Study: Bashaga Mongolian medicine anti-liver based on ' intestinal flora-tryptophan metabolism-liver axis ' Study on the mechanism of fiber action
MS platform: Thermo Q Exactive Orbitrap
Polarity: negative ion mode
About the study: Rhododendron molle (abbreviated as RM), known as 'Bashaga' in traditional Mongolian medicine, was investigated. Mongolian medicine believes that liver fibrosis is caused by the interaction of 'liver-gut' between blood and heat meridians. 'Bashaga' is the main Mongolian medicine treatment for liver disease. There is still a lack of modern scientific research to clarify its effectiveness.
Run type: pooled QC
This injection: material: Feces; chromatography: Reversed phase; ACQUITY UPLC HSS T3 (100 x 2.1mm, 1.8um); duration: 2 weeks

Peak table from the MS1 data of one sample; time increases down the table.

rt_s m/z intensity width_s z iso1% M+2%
467 489.3585 8.4e4 20 - - -
467 604.1946 6.8e4 7 - - -
469 583.3362 5.4e5 9 1 29 -
469 455.2415 2.8e5 11 - - -
469 556.3171 1.8e5 9 1 33 -
469 638.2762 1.7e5 9 - - -
469 634.3333 1.7e5 11 1 43 -
469 271.2277 1.5e5 9 - - -
469 595.2888 1.5e5 11 1 41 -
469 178.8331 1.4e5 20 - - -
469 506.3247 1.3e5 11 - - -
469 666.2709 1.2e5 9 - - -
469 712.2759 8.1e4 9 - - -
469 419.2802 8.0e4 17 - - -
469 180.8302 4.5e4 26 - - -
469 347.2260 3.9e4 24 - - -
469 390.8704 3.3e4 50 - - -
469 264.9443 3.1e4 30 - - -
469 631.3088 3.0e4 11 - - -
472 524.3354 1.9e5 9 - - -
472 366.2106 1.2e5 9 - - -
472 437.3119 9.0e4 9 - - -
472 361.2385 8.2e4 9 - - -
472 549.3203 7.9e4 35 1 17 -
472 293.2488 6.5e4 15 - - -
472 713.3955 5.0e4 9 - - -
472 551.3947 4.6e4 28 - - -
472 208.9359 3.4e4 33 - - -
472 528.3088 3.1e4 17 - - -
472 511.2931 3.1e4 24 - - -
472 224.8031 2.9e4 13 - - -
472 185.9253 2.8e4 44 - - -
472 519.3318 2.8e4 43 - - -
472 433.2958 2.7e4 13 - - -
472 217.8773 2.5e4 24 - - -
474 561.3277 3.3e5 9 - - -
474 373.2382 2.6e5 7 - - -
474 493.3019 2.1e5 15 - - -
474 405.3009 2.0e5 13 1 30 -
474 526.3514 1.6e5 9 - - -
474 247.1700 1.1e5 7 - - -
474 557.2731 1.1e5 15 - - -
474 385.2370 6.4e4 9 - - -
474 456.0508 6.4e4 7 - - -
474 244.8966 5.4e4 57 - - -
474 123.0075 4.1e4 63 - - -
476 352.8535 1.4e5 109 - - -
476 399.2539 1.2e5 7 - - -
476 576.3330 9.0e4 13 - - -
476 120.8974 3.7e4 15 - - -
476 325.2386 3.3e4 13 - - -
476 443.3162 3.2e4 22 - - -
476 344.8645 3.0e4 59 - - -
476 296.7362 2.8e4 11 - - -
476 197.9055 2.4e4 20 - - -
478 471.3478 2.4e5 9 - - -
478 265.2171 1.0e5 22 - - -
478 187.9280 9.1e4 163 - - -
478 232.9312 2.8e4 35 - - -
478 177.0912 2.2e4 35 - - -
480 453.3010 4.5e5 6 - - -
480 375.2540 3.5e5 11 1 26 -
480 566.2193 1.6e5 9 1 29 -
480 534.2813 1.3e5 11 - - -
480 551.2711 9.6e4 13 - - -
480 143.9378 8.7e4 144 - - -
480 177.8438 7.0e4 24 - - -
480 179.8410 5.6e4 24 - - -
480 457.2959 5.2e4 13 - - -
480 298.7333 4.6e4 41 - - -
482 543.0984 5.1e5 11 1 33 19
482 141.8669 4.7e5 39 - - -
482 458.0849 3.1e5 13 1 21 92
482 465.1556 2.9e5 9 - - -
482 432.1369 2.8e5 9 1 21 35
482 442.1659 2.6e5 11 1 31 -
482 560.0880 2.2e5 9 1 24 -
482 414.1580 2.2e5 9 - - -
482 449.1271 2.2e5 11 1 24 18
482 380.1659 2.2e5 11 - - -
482 438.1715 2.1e5 11 - - -
482 577.0787 2.1e5 9 - - -
482 497.0934 2.0e5 11 - - -
482 395.1727 1.9e5 9 - - -
482 440.1500 1.9e5 11 - - -
482 153.8989 1.6e5 113 - - -
482 459.1561 1.6e5 9 - - -
482 416.1429 1.4e5 11 - - -
482 485.3269 1.4e5 11 - - -
482 331.2311 1.3e5 6 - - -
482 387.1387 1.3e5 11 - - -
482 255.1964 1.3e5 6 - - -
482 433.2184 1.2e5 9 - - -
482 429.3005 1.2e5 11 - - -
482 462.0788 1.2e5 9 - - -
482 426.1026 1.0e5 9 - - -
482 479.1544 9.7e4 11 - - -
482 463.3431 9.6e4 19 - - -
482 482.1457 8.7e4 11 - - -
482 396.1605 7.0e4 11 - - -
482 418.1402 6.9e4 9 - - -
482 541.1029 6.4e4 6 - - -
482 427.2014 6.3e4 11 - - -
482 491.3376 6.2e4 63 - - -
482 689.0279 5.7e4 11 - - -
482 552.0580 5.1e4 13 - - -
482 161.8836 5.1e4 17 - - -
482 476.1457 4.9e4 13 - - -
482 253.1443 4.9e4 22 - - -
482 637.4315 4.5e4 54 - - -
482 465.3194 4.4e4 15 - - -
485 293.2122 4.2e5 9 1 18 -
485 473.3271 1.6e5 9 - - -
485 445.1742 9.2e4 11 - - -
485 562.2235 9.1e4 15 - - -
485 159.8858 7.4e4 91 - - -
485 504.3099 6.5e4 11 - - -
485 439.1424 6.1e4 17 - - -
485 352.1709 4.6e4 9 - - -
485 279.7669 4.1e4 28 - - -
485 169.8331 3.6e4 22 - - -
485 102.9320 2.8e4 26 - - -
487 455.2416 5.3e5 11 1 22 -
487 281.1579 3.9e5 7 - - -
487 601.4106 2.5e5 9 - - -
487 299.7301 1.3e5 50 - - -
487 513.2523 7.1e4 11 - - -
487 343.2289 6.4e4 17 - - -
487 461.3640 6.1e4 9 - - -
487 459.3475 4.2e4 13 - - -
487 508.3723 3.9e4 26 - - -
487 178.8418 2.8e4 19 - - -
487 191.1070 2.7e4 41 - - -
487 188.9411 2.7e4 52 - - -
487 293.7413 2.6e4 26 - - -
487 714.3823 2.6e4 15 - - -
487 197.7979 2.6e4 17 - - -
489 451.3427 1.8e5 11 - - -
489 596.1921 9.4e4 7 - - -
489 363.2753 9.4e4 9 - - -
489 277.1443 9.2e4 15 - - -
489 518.2497 8.4e4 9 - - -
489 498.2906 5.8e4 20 - - -
489 433.2954 5.0e4 11 - - -
489 100.9521 4.8e4 24 - - -
489 481.2596 4.5e4 13 - - -
489 494.7897 4.1e4 43 - - -
489 549.3796 3.6e4 57 - - -
491 570.2141 1.1e5 9 - - -
491 329.2154 1.1e5 26 - - -
491 499.3638 8.0e4 11 - - -
491 511.3086 5.8e4 9 - - -
491 189.9307 4.3e4 15 - - -
491 410.3273 3.8e4 9 - - -
491 345.2441 3.6e4 17 - - -
491 478.3619 3.5e4 9 - - -
493 475.3274 3.3e5 7 1 28 -
493 116.9196 2.7e5 54 - - -
493 554.3459 2.4e5 9 - - -
493 568.2175 1.9e5 9 - - -
493 604.1943 1.7e5 9 - - -
493 606.1913 1.6e5 9 - - -
493 337.2385 1.6e5 9 - - -
493 595.2366 1.3e5 9 - - -
493 106.0397 1.1e5 13 - - -
493 470.3118 1.0e5 7 - - -
493 605.2649 5.4e4 9 - - -
493 145.9406 4.7e4 87 - - -
493 275.9059 3.9e4 48 - - -
493 538.1651 3.3e4 17 - - -
493 129.0181 2.5e4 41 - - -
495 401.2694 2.2e5 7 - - -
495 295.7361 2.1e5 50 1 12 -
495 592.3622 1.3e5 9 - - -
495 499.2679 7.5e4 13 - - -
495 576.2037 5.9e4 9 - - -
495 465.7866 5.5e4 48 - - -
495 544.2655 5.1e4 9 - - -
495 265.1477 4.3e4 13 - - -
495 116.9309 4.0e4 39 - - -
495 611.4076 3.6e4 9 - - -
495 355.8494 3.1e4 50 - - -
495 228.9043 3.0e4 63 - - -
495 301.7274 3.0e4 54 - - -
495 170.8699 2.9e4 9 - - -
495 294.8693 2.5e4 22 - - -
495 125.8978 2.4e4 26 - - -
495 309.8563 2.2e4 22 - - -
495 326.8466 2.1e4 22 - - -
498 621.4367 4.0e5 26 1 43 -
498 610.3374 2.4e5 9 - - -
498 297.7331 2.4e5 54 - - -
498 521.2938 1.6e5 11 - - -
498 599.3201 1.5e5 13 1 20 -
498 552.3671 1.2e5 9 - - -
498 219.8449 8.7e4 33 - - -
498 125.8719 8.5e4 30 - - -
498 242.8872 6.8e4 30 - - -
498 627.3283 6.1e4 11 - - -
498 492.1087 6.1e4 26 - - -
498 363.2210 6.0e4 9 - - -
498 420.8411 5.4e4 17 - - -
498 631.3100 5.0e4 11 - - -
498 157.8619 4.9e4 72 - - -
498 619.4205 3.9e4 26 - - -
498 495.2787 3.8e4 11 - - -
498 348.8591 3.7e4 24 - - -
498 162.9127 3.1e4 17 - - -
498 136.8976 3.1e4 17 - - -
498 225.9262 2.8e4 11 - - -
498 220.8725 2.7e4 28 - - -
498 506.3567 2.3e4 20 - - -
498 608.4609 2.3e4 15 - - -
500 243.1962 3.4e5 11 - - -
500 625.4680 1.9e5 17 1 41 -
500 361.2748 1.9e5 9 - - -
500 205.8390 1.3e5 95 - - -
500 207.8361 1.0e5 113 - - -
500 601.2987 6.4e4 9 - - -
500 325.1843 6.1e4 28 - - -
500 472.8335 5.4e4 48 - - -
500 241.7931 5.1e4 33 - - -
500 452.3461 4.9e4 22 - - -
500 524.3083 4.6e4 13 - - -
500 259.8776 4.3e4 30 - - -
500 505.3014 3.8e4 22 - - -
500 163.0027 3.3e4 113 - - -
500 197.9056 2.8e4 26 - - -
500 394.8907 2.7e4 39 - - -
500 134.0461 2.6e4 30 - - -
500 656.7149 2.6e4 24 - - -
500 480.7936 2.2e4 20 - - -
500 487.3063 2.2e4 9 - - -
502 385.2748 5.4e5 6 1 29 -
502 595.2887 3.4e5 15 1 27 -
502 674.3362 9.4e4 11 - - -
502 525.3215 9.2e4 13 - - -
502 405.3008 8.4e4 20 - - -
502 389.2697 7.5e4 9 - - -
502 484.7897 4.7e4 20 - - -
502 178.8420 2.9e4 15 - - -
502 306.8683 2.6e4 13 - - -
502 310.8643 2.5e4 17 - - -
502 515.0600 2.4e4 9 - - -
504 295.2277 2.8e5 13 - - -
504 395.1530 1.2e5 11 - - -
504 441.1583 1.2e5 9 - - -
504 456.0696 8.8e4 22 - - -
504 458.0666 5.8e4 11 - - -
504 443.1586 5.3e4 17 - - -
504 340.8545 5.0e4 28 - - -
504 305.1758 3.8e4 20 - - -
504 218.8528 2.3e4 22 - - -
506 349.2748 4.4e5 9 - - -
506 545.3325 2.0e5 9 - - -
506 450.2684 1.5e5 9 - - -
506 225.8969 7.5e4 37 - - -
506 441.2680 7.1e4 9 - - -
506 217.8650 6.4e4 26 - - -
506 598.2989 6.0e4 11 - - -
506 290.8537 5.6e4 43 - - -
506 232.8584 5.3e4 41 - - -
506 447.3115 4.7e4 24 - - -
506 246.8949 4.1e4 13 - - -
506 225.1491 3.1e4 74 - - -
506 253.7939 3.0e4 11 - - -
506 606.4455 2.3e4 22 - - -
509 477.1950 3.3e5 9 - - -
509 450.2989 3.1e5 9 1 24 -
509 554.3181 3.0e5 11 1 25 -
509 480.3095 2.1e5 11 - - -
509 433.2959 1.7e5 13 - - -
509 533.2580 1.5e5 11 1 33 -
509 527.3030 1.4e5 15 1 32 -
509 470.3124 1.1e5 7 1 29 -
509 491.3223 9.9e4 11 - - -
509 471.3482 7.6e4 11 - - -
509 505.3535 6.4e4 43 - - -
509 453.3219 5.9e4 11 - - -
509 624.4557 5.1e4 32 - - -
509 362.7837 5.1e4 35 - - -
509 163.8964 4.4e4 24 - - -
509 493.3534 4.4e4 24 - - -
509 715.4741 3.4e4 17 - - -
509 126.8798 3.4e4 35 - - -
509 249.8918 3.4e4 13 - - -
509 130.0399 3.2e4 37 - - -
509 237.0613 3.2e4 59 - - -
509 966.5753 2.6e4 9 - - -
509 117.0180 2.5e4 37 - - -
509 227.9345 2.2e4 20 - - -
511 299.0955 4.6e5 7 - - -
511 265.1809 2.4e5 11 - - -
511 431.3166 2.3e5 11 1 26 -
511 328.0984 2.0e5 7 - - -
511 432.2787 1.8e5 7 - - -
511 739.4110 1.3e5 7 - - -
511 387.2541 5.8e4 9 - - -
511 407.2805 5.1e4 13 - - -
511 193.0863 4.4e4 52 - - -
511 145.9299 4.2e4 48 - - -
511 467.2412 3.5e4 11 - - -
511 371.2261 3.1e4 11 - - -
511 174.8630 3.0e4 30 - - -
511 177.0912 2.5e4 17 - - -
511 247.8986 2.2e4 20 - - -
513 339.2540 4.3e5 9 1 21 -
513 257.2121 3.6e5 9 - - -
513 215.8679 8.5e4 35 - - -
513 252.9160 6.8e4 33 - - -
513 493.2634 5.4e4 9 - - -
513 161.8489 3.4e4 41 - - -
513 189.8502 3.1e4 17 - - -
513 211.9137 2.8e4 17 - - -
513 411.8805 2.5e4 26 - - -
513 304.8696 2.1e4 19 - - -
515 580.3338 1.2e5 13 - - -
515 458.0666 8.6e4 11 - - -
515 553.3162 6.0e4 9 - - -
515 246.8637 4.7e4 56 - - -
515 245.9032 3.2e4 70 - - -
515 209.0661 3.1e4 117 - - -
515 460.0637 2.9e4 17 - - -
517 477.3586 2.1e5 11 1 30 -
517 395.1529 2.0e5 11 - - -
517 271.2277 1.2e5 9 - - -
517 401.0907 1.2e5 6 - - -
517 316.7784 3.5e4 22 - - -
517 619.4202 2.9e4 15 - - -
519 116.9203 2.9e5 15 - - -
519 647.3620 1.6e5 13 1 39 -
519 469.2573 9.4e4 17 - - -
519 463.3794 8.1e4 20 - - -
519 621.1452 6.5e4 9 - - -
519 347.2592 6.2e4 15 - - -
519 264.9444 3.7e4 11 - - -
519 243.7903 3.4e4 28 - - -
519 442.1898 3.0e4 17 - - -
521 560.1928 5.1e5 6 - - -
521 421.2960 3.9e5 9 - - -
521 375.2904 3.1e5 9 - - -
521 536.1319 3.0e5 9 - - -
521 538.1285 2.7e5 9 - - -
521 497.2888 2.6e5 17 1 20 -
521 545.3328 2.5e5 7 - - -
521 494.1896 1.4e5 9 - - -
521 623.4524 1.1e5 80 - - -
521 504.2187 7.3e4 9 - - -
521 256.8462 6.5e4 35 - - -
521 152.8855 6.3e4 9 - - -
521 535.3074 6.1e4 17 - - -
521 177.8439 5.9e4 11 - - -
521 134.8877 5.3e4 19 - - -
521 169.8331 5.0e4 11 - - -
521 463.3429 4.7e4 17 - - -
521 499.3098 4.6e4 11 - - -
521 353.2156 3.8e4 17 - - -
521 328.0523 3.4e4 28 - - -
521 355.3217 2.9e4 22 - - -
521 608.4610 2.6e4 15 - - -
521 131.0702 2.5e4 43 - - -
521 257.8565 2.5e4 19 - - -
524 295.2277 3.3e5 9 1 16 -
524 543.3693 1.6e5 9 - - -
524 459.3116 1.3e5 9 - - -
524 459.3481 9.3e4 13 - - -
524 601.4106 9.3e4 7 - - -
524 499.2682 3.9e4 11 - - -
524 323.2591 3.3e4 11 - - -
524 475.3068 2.9e4 17 - - -
524 115.9237 2.6e4 13 - - -
526 250.1446 2.3e5 6 - - -
526 337.1997 2.0e5 6 - - -
526 369.1372 1.6e5 9 - - -
526 593.2184 1.2e5 28 1 42 -
526 489.3585 4.7e4 9 - - -
526 552.4001 3.7e4 15 - - -
526 449.3270 3.0e4 24 - - -
528 479.3378 2.5e5 13 1 26 -
528 580.2347 2.3e5 9 - - -
528 548.2970 1.5e5 9 - - -
528 410.2524 3.6e4 13 - - -
530 580.3338 2.7e5 11 1 25 -
530 464.0942 2.4e5 6 - - -
530 398.1770 2.2e5 6 - - -
530 561.2805 1.9e5 24 1 33 -
530 461.3274 1.7e5 9 - - -
530 428.1867 1.7e5 6 - - -
530 354.1881 1.5e5 13 - - -
530 553.3152 1.1e5 15 - - -
530 179.8409 8.1e4 13 - - -
530 515.1770 6.5e4 15 - - -
532 653.4438 4.8e5 6 - - -
532 545.1142 4.3e5 9 1 26 18
532 447.1897 4.1e5 9 - - -
532 434.1527 4.0e5 9 1 20 28
532 435.2340 3.6e5 9 - - -
532 467.1718 3.1e5 9 - - -
532 451.3275 2.6e5 11 - - -
532 440.1869 2.4e5 9 - - -
